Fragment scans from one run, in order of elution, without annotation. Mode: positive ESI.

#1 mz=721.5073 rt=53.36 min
- major: 685.4319 / 686.4265 / 721.5090
- minor: 121.0098 / 146.9828 / 164.0035 / 205.1357 / 265.2482 / 552.3549 / 577.4952 / 581.5093 / 687.4622 / 719.4865 / 719.5807

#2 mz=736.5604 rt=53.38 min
- major: 184.0741 / 734.5735
- minor: 125.0024 / 184.1064 / 185.0811 / 449.6736 / 495.2770 / 496.3232 / 513.5995 / 663.4609 / 667.5500 / 732.5203 / 733.6272 / 736.5596

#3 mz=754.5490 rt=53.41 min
- major: 146.9820 / 184.0743 / 685.4244 / 751.4966
- minor: 133.0222 / 551.5181 / 573.4880 / 697.4883 / 710.3767 / 711.3837 / 713.4052 / 750.5103 / 752.0051 / 752.5051

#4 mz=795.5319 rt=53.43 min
- major: 136.1107 / 795.5201
- minor: 133.0826 / 137.1124 / 184.0717 / 653.5461 / 721.5196 / 735.4686 / 753.3316 / 755.3614 / 756.5291 / 780.5229 / 792.5674 / 793.6228

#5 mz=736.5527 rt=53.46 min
- major: 184.0744 / 734.5746
- minor: 120.9664 / 124.9937 / 164.0196 / 599.4837 / 607.3646 / 700.1458 / 732.4943 / 732.5364 / 732.9712 / 733.2747 / 734.4128 / 736.5510

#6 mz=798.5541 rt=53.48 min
- major: 136.1127 / 137.1151 / 184.0743
- minor: 121.0878 / 146.9853 / 648.4291 / 780.5310 / 781.5514 / 795.5312 / 795.6344 / 796.0157 / 796.3903 / 796.5192 / 796.6399

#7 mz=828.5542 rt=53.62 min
- major: 164.1429 / 165.1500
- minor: 146.9797 / 162.1018 / 574.4729 / 627.5378 / 645.4836 / 646.4766 / 649.5118 / 756.5527 / 757.5384 / 824.5576 / 825.5176 / 826.5377

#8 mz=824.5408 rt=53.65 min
- major: 161.1062 / 164.1439 / 165.1457
- minor: 146.9813 / 184.0748 / 645.4622 / 645.4998 / 645.6273 / 698.4689 / 756.5439 / 782.5841 / 821.6507 / 822.5496 / 824.5526

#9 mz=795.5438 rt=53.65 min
- major: 136.1111
- minor: 130.1647 / 133.0729 / 184.0745 / 457.2102 / 651.4897 / 655.5688 / 666.4622 / 753.4907 / 757.5510 / 782.5746 / 792.5418 / 792.5817 / 795.5352

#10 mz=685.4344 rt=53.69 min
- major: 685.4370
- minor: 283.1571 / 544.8927 / 615.5068 / 637.1866 / 649.5685 / 683.2107 / 683.4141 / 683.5366 / 683.6039

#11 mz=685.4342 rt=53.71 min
- major: 685.4355
- minor: 433.3652 / 576.7858 / 615.5032 / 623.2192 / 637.1852 / 657.4754 / 682.4139 / 682.7716 / 683.2460 / 683.4377 / 683.4813

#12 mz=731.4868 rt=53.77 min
- major: 184.0720 / 686.4424 / 687.4438 / 688.4409
- minor: 125.0041 / 146.9874 / 286.1759 / 495.2788 / 589.5203 / 663.4708 / 685.4136 / 727.4795 / 729.4790 / 729.9839

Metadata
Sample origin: Homo sapiens
Mass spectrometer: maXis
Study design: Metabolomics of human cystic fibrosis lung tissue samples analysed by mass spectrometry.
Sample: material: lung tissue; method: maXis instrument; clinical group: cystic fibrosis
Title: CysticFibrosis LungTissue
